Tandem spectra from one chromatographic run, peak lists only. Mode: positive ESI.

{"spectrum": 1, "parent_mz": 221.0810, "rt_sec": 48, "data": [[107.058, 3], [108.069, 13], [123.074, 3], [132.056, 4], [135.044, 4], [135.078, 4], [136.052, 4], [150.068, 6], [156.994, 4], [159.114, 3], [161.057, 6], [169.063, 3], [177.056, 34], [178.063, 48], [179.068, 7], [185.081, 17], [186.091, 12], [187.043, 4], [205.051, 9], [206.057, 100], [207.061, 12], [221.082, 99]]}

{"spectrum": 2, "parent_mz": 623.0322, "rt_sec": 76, "data": [[289.942, 6], [291.939, 4], [331.953, 9], [351.960, 5], [353.956, 4], [393.969, 18], [395.964, 4], [413.977, 11], [415.973, 10], [455.988, 17], [457.984, 4], [475.992, 22], [477.990, 34], [540.006, 79], [541.010, 9], [558.016, 29], [559.023, 5], [623.031, 100]]}

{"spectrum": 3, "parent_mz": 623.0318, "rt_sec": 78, "data": [[125.992, 4], [289.942, 6], [331.954, 10], [351.960, 8], [393.971, 19], [395.966, 4], [413.977, 12], [415.971, 9], [455.988, 15], [457.983, 5], [475.993, 17], [477.989, 34], [540.006, 86], [541.011, 9], [558.017, 28], [559.018, 5], [623.032, 100]]}

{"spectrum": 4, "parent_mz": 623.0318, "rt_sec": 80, "data": [[287.946, 4], [289.943, 5], [331.957, 9], [351.957, 6], [393.970, 16], [413.978, 10], [415.972, 11], [455.988, 15], [457.985, 5], [475.993, 15], [477.990, 29], [478.987, 4], [540.006, 86], [541.008, 8], [558.016, 28], [623.032, 100]]}

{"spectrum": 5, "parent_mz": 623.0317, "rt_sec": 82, "data": [[289.945, 6], [291.940, 4], [331.953, 8], [351.962, 7], [393.971, 15], [413.976, 12], [415.973, 9], [455.989, 16], [457.982, 4], [475.993, 17], [477.990, 27], [478.986, 4], [540.006, 86], [541.011, 11], [558.016, 26], [623.032, 100]]}

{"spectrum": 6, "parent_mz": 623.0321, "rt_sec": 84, "data": [[289.942, 6], [331.954, 10], [351.962, 7], [393.972, 19], [413.977, 11], [415.972, 13], [455.988, 18], [457.980, 4], [475.994, 17], [477.989, 36], [540.005, 89], [541.009, 12], [558.016, 28], [559.020, 4], [623.031, 100]]}

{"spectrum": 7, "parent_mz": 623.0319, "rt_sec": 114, "data": [[331.956, 9], [333.947, 4], [351.959, 7], [353.955, 5], [373.963, 4], [393.970, 16], [395.967, 3], [413.975, 8], [415.973, 11], [455.986, 15], [457.983, 5], [475.995, 18], [477.990, 34], [478.991, 4], [540.006, 78], [541.007, 8], [558.014, 26], [623.032, 100]]}

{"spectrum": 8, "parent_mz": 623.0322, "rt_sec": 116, "data": [[287.948, 4], [289.944, 6], [331.954, 10], [351.961, 8], [353.955, 6], [373.965, 4], [393.971, 19], [413.978, 13], [415.972, 10], [455.987, 14], [457.985, 5], [475.994, 18], [477.989, 33], [478.992, 5], [540.006, 89], [541.008, 11], [558.017, 32], [559.020, 4], [623.033, 100]]}

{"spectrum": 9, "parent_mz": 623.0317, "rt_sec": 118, "data": [[287.948, 4], [289.943, 5], [331.954, 7], [351.960, 8], [353.955, 4], [373.962, 4], [393.970, 18], [413.976, 13], [415.974, 10], [455.986, 12], [457.984, 4], [475.994, 14], [477.990, 31], [478.990, 5], [540.007, 80], [541.008, 12], [558.017, 24], [623.032, 100]]}

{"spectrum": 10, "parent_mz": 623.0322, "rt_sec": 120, "data": [[289.943, 6], [331.957, 7], [351.962, 6], [393.971, 16], [413.977, 12], [415.973, 13], [455.987, 16], [457.982, 6], [475.993, 22], [477.988, 29], [478.986, 4], [540.006, 84], [541.008, 9], [558.016, 26], [623.032, 100]]}

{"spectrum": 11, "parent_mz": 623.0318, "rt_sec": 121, "data": [[289.941, 4], [331.953, 9], [351.961, 7], [353.954, 5], [393.970, 20], [395.966, 4], [413.978, 12], [415.974, 12], [455.988, 18], [457.983, 6], [475.994, 18], [477.989, 34], [540.006, 82], [541.008, 10], [558.016, 30], [623.032, 100]]}

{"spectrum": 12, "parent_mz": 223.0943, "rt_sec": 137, "data": [[88.042, 5], [120.981, 5], [123.081, 10], [128.061, 5], [133.063, 9], [133.099, 5], [135.123, 7], [148.021, 7], [149.061, 25], [163.043, 8], [163.113, 7], [177.054, 29], [178.062, 52], [179.070, 6], [182.056, 6], [191.052, 5], [205.047, 18], [206.058, 100], [207.061, 13], [220.035, 9], [221.080, 66]]}

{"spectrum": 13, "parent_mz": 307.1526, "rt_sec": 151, "data": [[65.041, 6], [93.033, 16], [95.062, 9], [96.068, 8], [108.044, 12], [120.045, 52], [122.072, 11], [123.080, 35], [124.087, 100], [125.071, 7], [125.093, 7], [136.040, 30], [138.054, 9], [148.051, 69], [184.007, 54], [186.035, 14], [204.045, 51], [205.046, 8], [213.113, 19], [241.109, 63], [251.129, 6], [305.149, 6]]}

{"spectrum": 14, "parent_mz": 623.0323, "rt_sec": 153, "data": [[125.990, 4], [271.032, 5], [289.944, 4], [329.957, 4], [331.954, 8], [351.961, 5], [353.954, 5], [393.970, 11], [395.964, 4], [413.976, 9], [415.975, 11], [455.986, 12], [457.983, 5], [475.995, 16], [477.987, 29], [540.006, 78], [541.011, 8], [558.016, 31], [623.032, 100]]}

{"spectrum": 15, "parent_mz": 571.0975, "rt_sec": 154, "data": [[156.012, 22], [226.027, 5], [271.032, 14], [272.034, 2], [273.030, 3], [293.014, 18], [293.138, 3], [295.119, 4], [295.151, 5], [297.131, 3], [299.111, 4], [301.073, 100], [302.077, 15], [303.069, 5]]}

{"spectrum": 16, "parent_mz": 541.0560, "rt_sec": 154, "data": [[92.050, 3], [108.045, 10], [116.027, 2], [156.011, 100], [157.014, 8], [158.008, 4], [271.033, 58], [272.034, 9], [273.029, 5]]}

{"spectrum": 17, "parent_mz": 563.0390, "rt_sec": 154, "data": [[156.011, 9], [209.079, 2], [235.137, 2], [237.107, 5], [271.034, 6], [291.123, 5], [291.160, 2], [292.158, 3], [293.015, 100], [293.136, 9], [293.173, 3], [294.016, 12], [295.010, 16], [295.117, 15], [295.152, 14], [297.133, 5], [309.167, 2], [311.025, 8], [321.138, 2], [344.993, 2], [363.005, 3]]}

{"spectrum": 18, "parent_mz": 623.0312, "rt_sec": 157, "data": [[287.949, 4], [289.943, 5], [331.956, 9], [351.962, 6], [393.973, 17], [413.978, 12], [415.972, 10], [455.987, 14], [457.982, 6], [475.994, 16], [477.988, 31], [540.007, 76], [541.009, 7], [558.016, 28], [623.032, 100]]}

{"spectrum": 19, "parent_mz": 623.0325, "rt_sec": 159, "data": [[125.991, 4], [287.948, 4], [289.943, 4], [291.940, 5], [331.956, 7], [351.961, 7], [393.972, 20], [413.978, 14], [415.973, 10], [455.989, 15], [457.984, 4], [475.993, 18], [477.990, 35], [540.006, 87], [541.006, 9], [558.017, 30], [623.032, 100]]}

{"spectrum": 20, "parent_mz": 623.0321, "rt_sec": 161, "data": [[289.942, 5], [290.928, 4], [331.953, 7], [351.959, 5], [393.970, 15], [395.967, 4], [413.977, 10], [415.972, 12], [455.987, 16], [457.985, 5], [475.993, 18], [477.988, 28], [540.006, 75], [541.011, 9], [558.017, 27], [623.032, 100]]}

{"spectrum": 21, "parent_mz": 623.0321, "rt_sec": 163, "data": [[287.948, 4], [289.944, 5], [291.941, 4], [331.954, 11], [351.959, 7], [373.963, 5], [393.971, 15], [413.976, 10], [415.974, 10], [455.988, 15], [457.984, 4], [475.992, 20], [477.990, 34], [478.988, 4], [540.006, 82], [541.010, 10], [558.017, 25], [559.025, 4], [623.032, 100]]}

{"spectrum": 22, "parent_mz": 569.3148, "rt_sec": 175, "data": [[123.038, 8], [137.056, 12], [209.080, 10], [211.095, 8], [235.130, 8], [237.105, 9], [251.126, 7], [253.101, 7], [253.143, 11], [255.119, 10], [267.118, 18], [269.139, 10], [279.115, 9], [295.150, 12], [307.150, 10], [323.149, 15], [325.166, 9], [327.141, 11], [329.159, 16], [339.146, 11], [341.170, 10], [569.316, 100]]}

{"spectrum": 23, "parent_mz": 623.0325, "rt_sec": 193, "data": [[289.943, 6], [291.938, 4], [329.956, 4], [331.955, 9], [351.961, 7], [353.956, 5], [393.972, 15], [395.968, 4], [413.977, 13], [415.974, 8], [455.987, 14], [457.982, 5], [475.994, 15], [477.990, 30], [478.986, 4], [540.006, 72], [541.009, 8], [558.018, 25], [623.032, 100]]}

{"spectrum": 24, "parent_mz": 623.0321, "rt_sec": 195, "data": [[289.945, 4], [290.928, 4], [291.938, 4], [331.955, 9], [351.959, 5], [353.955, 4], [393.970, 17], [395.970, 4], [413.977, 9], [415.972, 10], [455.988, 17], [457.983, 5], [475.994, 20], [477.990, 30], [478.989, 4], [540.006, 74], [541.009, 10], [558.016, 21], [623.032, 100]]}

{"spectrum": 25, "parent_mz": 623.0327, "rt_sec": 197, "data": [[125.992, 4], [269.936, 6], [289.941, 6], [290.928, 4], [331.956, 9], [351.959, 5], [353.954, 4], [373.965, 4], [393.972, 17], [413.978, 11], [415.974, 10], [455.987, 19], [457.984, 5], [475.995, 16], [477.989, 34], [478.987, 4], [540.005, 89], [541.009, 11], [558.016, 28], [623.032, 100]]}

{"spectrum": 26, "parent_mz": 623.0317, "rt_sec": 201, "data": [[156.011, 7], [156.077, 11], [245.104, 3], [311.082, 100], [312.085, 17], [313.079, 5], [331.956, 3], [333.065, 4], [351.962, 3], [353.956, 3], [393.971, 5], [413.977, 4], [415.974, 3], [455.990, 7], [475.994, 7], [477.991, 12], [540.007, 30], [541.009, 4], [558.017, 12], [623.033, 39]]}

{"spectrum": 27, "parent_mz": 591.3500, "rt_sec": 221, "data": [[105.071, 2], [117.070, 3], [233.133, 17], [234.135, 3], [278.191, 100], [279.195, 18]]}

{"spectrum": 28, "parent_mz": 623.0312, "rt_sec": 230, "data": [[269.935, 5], [289.944, 6], [291.939, 4], [329.959, 5], [331.956, 7], [333.951, 5], [351.961, 7], [393.972, 15], [413.977, 11], [415.974, 11], [455.986, 16], [457.982, 5], [475.993, 15], [477.990, 34], [478.993, 4], [540.007, 85], [541.009, 9], [558.015, 28], [623.033, 100]]}

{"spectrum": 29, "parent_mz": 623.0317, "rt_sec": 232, "data": [[289.942, 5], [291.942, 4], [331.953, 9], [351.960, 5], [353.955, 4], [393.971, 16], [413.974, 11], [415.972, 10], [455.989, 15], [457.983, 4], [475.996, 16], [477.990, 29], [478.987, 5], [540.007, 80], [541.009, 12], [558.019, 28], [559.015, 4], [623.032, 100]]}

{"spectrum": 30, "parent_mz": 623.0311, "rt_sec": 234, "data": [[289.944, 6], [290.928, 4], [331.953, 11], [351.960, 5], [393.971, 15], [413.976, 9], [415.971, 11], [455.989, 16], [457.986, 4], [475.994, 19], [477.990, 32], [540.006, 87], [541.008, 10], [558.016, 27], [559.020, 4], [623.032, 100]]}

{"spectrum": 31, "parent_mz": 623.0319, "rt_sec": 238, "data": [[287.949, 5], [291.940, 4], [331.953, 9], [351.958, 6], [373.965, 5], [393.972, 18], [413.978, 7], [415.974, 11], [455.989, 11], [457.984, 5], [475.995, 22], [477.990, 31], [478.983, 4], [540.007, 82], [541.010, 11], [558.016, 29], [623.033, 100]]}

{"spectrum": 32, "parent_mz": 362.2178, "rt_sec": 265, "data": [[184.115, 5], [212.107, 5], [242.116, 4], [268.097, 100], [269.101, 39], [270.107, 6], [280.066, 8], [286.107, 13], [287.109, 4], [292.118, 10], [298.071, 16], [310.124, 6], [313.131, 5], [314.089, 11], [316.082, 11], [319.098, 6], [320.147, 14], [328.103, 17], [334.098, 26], [338.158, 6], [342.120, 16], [360.066, 4]]}

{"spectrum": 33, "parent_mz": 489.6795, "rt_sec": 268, "data": [[268.098, 12], [305.085, 2], [314.088, 15], [316.085, 2], [319.098, 8], [328.104, 37], [329.106, 5], [333.115, 21], [334.103, 3], [342.120, 100], [343.121, 9], [354.128, 2], [388.104, 4], [487.324, 2], [489.681, 8]]}

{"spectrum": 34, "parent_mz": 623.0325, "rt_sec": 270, "data": [[289.943, 4], [331.956, 5], [336.124, 16], [351.959, 8], [353.954, 4], [373.966, 5], [393.972, 15], [413.979, 9], [415.972, 14], [455.988, 12], [475.992, 14], [477.990, 30], [478.987, 6], [540.005, 77], [541.008, 10], [558.018, 25], [621.420, 5], [623.032, 100]]}

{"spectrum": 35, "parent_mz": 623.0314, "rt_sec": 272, "data": [[123.043, 4], [289.944, 5], [331.955, 10], [351.960, 6], [393.971, 12], [413.977, 8], [415.972, 12], [455.989, 12], [475.994, 17], [477.988, 30], [478.985, 4], [540.007, 74], [541.007, 11], [558.016, 25], [559.018, 4], [621.419, 4], [623.032, 100]]}

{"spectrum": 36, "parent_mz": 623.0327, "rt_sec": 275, "data": [[289.943, 5], [331.954, 10], [351.961, 6], [353.959, 4], [393.973, 11], [413.982, 12], [415.972, 13], [455.989, 15], [457.984, 4], [475.994, 16], [477.990, 24], [540.007, 79], [541.007, 7], [558.019, 27], [623.032, 100]]}

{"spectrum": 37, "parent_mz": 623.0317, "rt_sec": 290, "data": [[125.991, 4], [195.065, 6], [281.099, 24], [289.943, 4], [331.954, 9], [351.958, 4], [353.959, 5], [367.138, 30], [368.139, 6], [393.972, 15], [413.978, 10], [415.973, 13], [453.176, 18], [455.991, 10], [475.995, 14], [477.990, 24], [539.212, 11], [540.006, 82], [541.008, 9], [558.017, 22], [559.022, 4], [623.033, 100]]}

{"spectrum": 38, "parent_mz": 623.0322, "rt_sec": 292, "data": [[123.080, 5], [281.100, 10], [289.946, 5], [291.940, 4], [331.953, 7], [351.962, 5], [367.136, 10], [373.968, 4], [393.971, 19], [395.969, 4], [413.979, 11], [415.971, 9], [453.175, 5], [455.990, 16], [475.996, 20], [477.989, 27], [478.990, 5], [539.211, 4], [540.005, 81], [541.009, 7], [558.015, 27], [623.031, 100]]}

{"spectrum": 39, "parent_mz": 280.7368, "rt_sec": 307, "data": [[85.101, 2], [95.085, 4], [109.102, 4], [110.061, 2], [111.044, 3], [123.080, 3], [128.074, 3], [146.082, 8], [164.092, 18], [165.095, 3], [173.091, 5], [181.117, 2], [191.102, 11], [193.121, 3], [202.118, 7], [203.103, 13], [220.130, 100], [221.115, 19], [225.108, 3], [238.141, 23], [239.144, 4], [279.121, 4]]}

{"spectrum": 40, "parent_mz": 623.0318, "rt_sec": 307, "data": [[123.041, 6], [291.937, 4], [329.958, 6], [331.956, 10], [351.959, 4], [353.954, 4], [393.970, 13], [413.977, 11], [415.971, 9], [455.986, 12], [457.983, 6], [475.993, 15], [477.987, 26], [478.992, 4], [540.007, 81], [541.009, 8], [558.016, 23], [559.018, 5], [620.407, 6], [620.909, 6], [623.031, 100]]}

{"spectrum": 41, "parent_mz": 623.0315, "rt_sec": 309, "data": [[123.042, 7], [125.991, 4], [289.944, 4], [329.957, 5], [331.953, 9], [351.961, 7], [353.952, 4], [393.973, 13], [411.981, 4], [413.979, 10], [415.976, 9], [455.988, 14], [457.978, 5], [475.992, 12], [477.991, 30], [478.980, 4], [540.006, 77], [541.005, 7], [558.014, 24], [559.015, 4], [620.411, 4], [623.034, 100]]}

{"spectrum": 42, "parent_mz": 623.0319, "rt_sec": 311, "data": [[123.081, 4], [289.944, 5], [331.952, 6], [349.965, 4], [351.959, 6], [353.954, 5], [393.970, 23], [413.976, 11], [415.973, 14], [455.986, 20], [457.983, 6], [475.995, 20], [477.991, 28], [540.007, 84], [541.011, 9], [558.017, 30], [620.911, 4], [623.031, 100]]}

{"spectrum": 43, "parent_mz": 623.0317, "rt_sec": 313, "data": [[123.042, 4], [289.943, 4], [331.954, 10], [351.960, 7], [393.972, 14], [413.976, 11], [415.973, 11], [455.987, 13], [457.983, 5], [475.993, 13], [477.989, 34], [540.006, 81], [541.013, 8], [558.016, 30], [559.016, 5], [620.410, 4], [623.031, 100]]}

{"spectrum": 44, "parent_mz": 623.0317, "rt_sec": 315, "data": [[269.936, 4], [289.945, 5], [290.929, 4], [331.952, 9], [351.961, 8], [353.957, 4], [393.970, 15], [413.974, 12], [415.976, 10], [455.987, 10], [457.982, 4], [475.996, 16], [477.989, 31], [478.987, 4], [540.007, 82], [541.009, 12], [558.015, 28], [559.022, 5], [620.410, 5], [620.917, 5], [621.419, 6], [623.032, 100]]}

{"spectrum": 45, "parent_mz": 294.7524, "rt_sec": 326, "data": [[95.086, 2], [110.060, 2], [111.044, 3], [123.080, 2], [128.071, 3], [129.055, 3], [146.081, 9], [164.093, 20], [173.091, 3], [191.103, 11], [202.120, 8], [203.104, 9], [204.106, 2], [220.130, 100], [221.115, 19], [237.108, 2], [238.140, 36], [239.143, 4], [293.135, 2]]}

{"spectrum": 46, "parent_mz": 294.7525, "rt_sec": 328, "data": [[81.071, 3], [95.086, 5], [109.102, 2], [110.060, 2], [111.043, 3], [123.081, 3], [128.071, 2], [129.054, 3], [146.082, 9], [164.092, 19], [173.092, 3], [181.118, 2], [191.103, 14], [202.120, 6], [203.102, 12], [220.129, 100], [221.115, 16], [222.122, 2], [237.110, 4], [238.140, 30], [239.143, 3], [293.172, 2]]}

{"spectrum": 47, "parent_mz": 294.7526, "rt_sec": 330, "data": [[95.086, 4], [109.102, 4], [111.045, 3], [123.080, 3], [128.073, 3], [129.055, 2], [146.082, 11], [163.111, 3], [164.093, 17], [179.068, 2], [191.103, 9], [202.120, 6], [203.103, 16], [220.130, 100], [221.115, 18], [222.118, 2], [237.108, 6], [238.140, 32], [293.136, 2]]}

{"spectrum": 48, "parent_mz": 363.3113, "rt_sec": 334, "data": [[89.059, 15], [90.062, 2], [109.103, 3], [119.088, 2], [121.102, 2], [123.040, 3], [123.081, 5], [133.086, 12], [149.023, 3], [151.097, 3], [177.112, 4], [195.122, 15], [204.222, 5], [305.220, 2], [307.153, 3], [361.273, 100]]}

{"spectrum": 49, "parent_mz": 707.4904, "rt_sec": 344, "data": [[97.064, 2], [99.044, 2], [123.040, 2], [123.079, 5], [137.058, 2], [163.074, 2], [169.089, 2], [181.083, 4], [197.078, 3], [209.083, 3], [223.097, 2], [253.104, 2], [255.125, 3], [271.116, 3], [311.149, 2], [323.146, 3], [325.166, 2], [329.157, 3], [341.154, 3], [369.153, 2], [705.359, 2], [707.492, 100]]}

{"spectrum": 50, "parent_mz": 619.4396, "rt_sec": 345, "data": [[123.078, 1], [169.087, 1], [193.081, 1], [269.940, 1], [287.948, 1], [289.942, 1], [290.928, 1], [331.955, 2], [351.960, 1], [353.953, 1], [393.972, 4], [413.977, 2], [415.970, 3], [455.988, 3], [457.983, 1], [475.993, 3], [477.989, 5], [478.979, 1], [540.007, 16], [541.013, 2], [558.017, 7], [619.440, 100]]}

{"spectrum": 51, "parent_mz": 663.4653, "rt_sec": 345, "data": [[99.044, 2], [123.040, 3], [123.080, 4], [137.060, 2], [157.089, 1], [179.066, 2], [191.068, 2], [193.084, 2], [195.100, 2], [209.079, 2], [221.113, 2], [251.128, 2], [253.142, 2], [255.125, 2], [265.107, 2], [267.123, 2], [279.121, 2], [329.159, 2], [367.174, 2], [661.342, 2], [661.433, 2], [663.465, 100]]}

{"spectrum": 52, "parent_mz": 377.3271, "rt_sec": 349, "data": [[89.061, 100], [90.064, 5], [107.069, 7], [109.102, 5], [119.086, 5], [121.102, 9], [123.082, 14], [123.119, 6], [127.116, 6], [133.086, 78], [134.091, 7], [139.075, 5], [151.098, 10], [163.076, 5], [169.086, 5], [177.112, 18], [193.157, 5], [195.123, 88], [267.120, 5], [317.214, 6], [319.188, 5], [375.244, 10]]}

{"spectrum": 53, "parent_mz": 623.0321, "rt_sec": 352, "data": [[123.082, 5], [125.992, 5], [193.083, 4], [289.943, 8], [323.147, 6], [329.958, 4], [331.954, 10], [349.966, 4], [351.958, 8], [393.970, 18], [413.977, 12], [415.972, 8], [455.986, 20], [457.984, 7], [475.993, 31], [477.001, 5], [477.991, 35], [478.993, 6], [540.007, 100], [541.009, 9], [558.016, 37], [623.032, 99]]}

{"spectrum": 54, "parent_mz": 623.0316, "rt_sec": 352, "data": [[123.042, 5], [123.081, 4], [195.099, 4], [289.944, 6], [291.938, 4], [331.955, 7], [351.962, 6], [353.958, 4], [393.971, 13], [413.977, 10], [415.970, 11], [455.987, 18], [457.984, 4], [475.994, 14], [477.988, 27], [540.005, 76], [541.006, 8], [558.017, 31], [559.021, 5], [623.032, 100]]}

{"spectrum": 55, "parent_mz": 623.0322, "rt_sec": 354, "data": [[209.079, 4], [289.944, 7], [291.939, 5], [331.956, 8], [351.961, 9], [393.971, 17], [413.979, 10], [415.970, 12], [455.988, 17], [457.992, 5], [475.994, 16], [477.991, 38], [478.985, 4], [540.007, 93], [541.012, 10], [558.016, 29], [559.019, 4], [620.430, 5], [620.916, 4], [623.032, 100]]}

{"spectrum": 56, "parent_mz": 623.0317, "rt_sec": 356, "data": [[123.041, 6], [123.081, 4], [289.944, 7], [291.937, 5], [331.955, 7], [333.950, 4], [351.960, 7], [393.972, 15], [413.978, 15], [415.970, 9], [455.990, 13], [457.984, 6], [475.994, 18], [477.990, 29], [540.005, 83], [541.008, 12], [558.020, 27], [559.023, 5], [621.423, 4], [623.032, 100]]}

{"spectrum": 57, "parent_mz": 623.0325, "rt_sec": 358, "data": [[125.992, 4], [137.058, 5], [209.076, 5], [290.930, 4], [331.952, 7], [393.971, 17], [395.968, 6], [413.979, 9], [415.973, 11], [455.988, 16], [457.985, 6], [475.992, 18], [477.987, 39], [540.005, 91], [541.009, 10], [558.017, 25], [620.426, 5], [623.032, 100]]}

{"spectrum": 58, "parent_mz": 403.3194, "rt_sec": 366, "data": [[79.056, 4], [95.085, 4], [97.066, 8], [109.065, 5], [109.100, 12], [111.045, 4], [123.043, 5], [123.082, 11], [137.095, 7], [149.130, 4], [165.053, 3], [169.081, 3], [171.141, 13], [179.039, 4], [179.112, 3], [195.101, 5], [197.079, 9], [235.096, 4], [255.121, 8], [329.156, 6], [401.304, 9], [403.320, 100]]}

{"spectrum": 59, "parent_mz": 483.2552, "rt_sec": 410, "data": [[121.062, 30], [123.042, 81], [137.056, 26], [163.073, 18], [179.104, 27], [181.084, 44], [193.083, 23], [195.097, 21], [209.080, 31], [221.115, 26], [223.095, 28], [235.131, 20], [237.109, 49], [237.146, 18], [251.125, 26], [277.139, 27], [293.137, 22], [295.154, 21], [351.177, 26], [353.193, 19], [481.286, 100], [483.253, 38]]}

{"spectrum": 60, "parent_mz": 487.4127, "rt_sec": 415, "data": [[97.067, 3], [99.043, 2], [121.064, 3], [123.042, 9], [137.058, 3], [181.084, 6], [183.063, 2], [197.079, 6], [209.078, 5], [211.094, 2], [221.113, 2], [223.097, 4], [237.110, 2], [239.126, 2], [255.119, 2], [265.108, 2], [283.117, 3], [357.151, 2], [485.277, 3], [485.323, 2], [485.399, 9], [487.412, 100]]}

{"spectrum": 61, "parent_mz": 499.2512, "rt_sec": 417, "data": [[123.042, 100], [137.057, 46], [163.073, 26], [177.086, 21], [179.068, 19], [179.102, 22], [181.085, 39], [195.099, 30], [197.078, 35], [209.078, 37], [223.095, 23], [235.132, 25], [237.113, 35], [251.090, 22], [251.126, 31], [253.104, 22], [253.142, 25], [255.118, 48], [269.137, 19], [295.155, 27], [309.168, 21], [497.248, 19]]}

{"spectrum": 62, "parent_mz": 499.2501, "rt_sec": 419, "data": [[123.041, 100], [137.057, 51], [179.068, 28], [181.083, 71], [183.063, 31], [195.099, 68], [197.080, 43], [209.078, 47], [223.095, 58], [237.111, 69], [239.126, 28], [251.127, 38], [253.106, 53], [253.142, 30], [254.113, 29], [255.122, 78], [267.125, 29], [293.135, 28], [295.155, 40], [309.164, 28], [369.188, 35], [499.248, 26]]}

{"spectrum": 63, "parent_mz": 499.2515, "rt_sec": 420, "data": [[121.063, 22], [122.095, 26], [123.043, 100], [137.058, 48], [165.053, 24], [177.090, 26], [179.104, 24], [181.085, 58], [183.063, 46], [193.084, 40], [195.099, 49], [197.080, 55], [209.078, 39], [237.109, 59], [251.127, 36], [253.103, 30], [255.121, 47], [295.153, 37], [309.167, 24], [325.164, 31], [369.188, 25], [497.273, 26]]}

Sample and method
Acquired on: impact HD
Preparation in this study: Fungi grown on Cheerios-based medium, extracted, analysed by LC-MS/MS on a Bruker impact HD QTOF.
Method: LC-MS/MS, Bruker impact HD
Run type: pooled QC
Project: Metabolomic fungi samples grown on a Cheerios-based medium
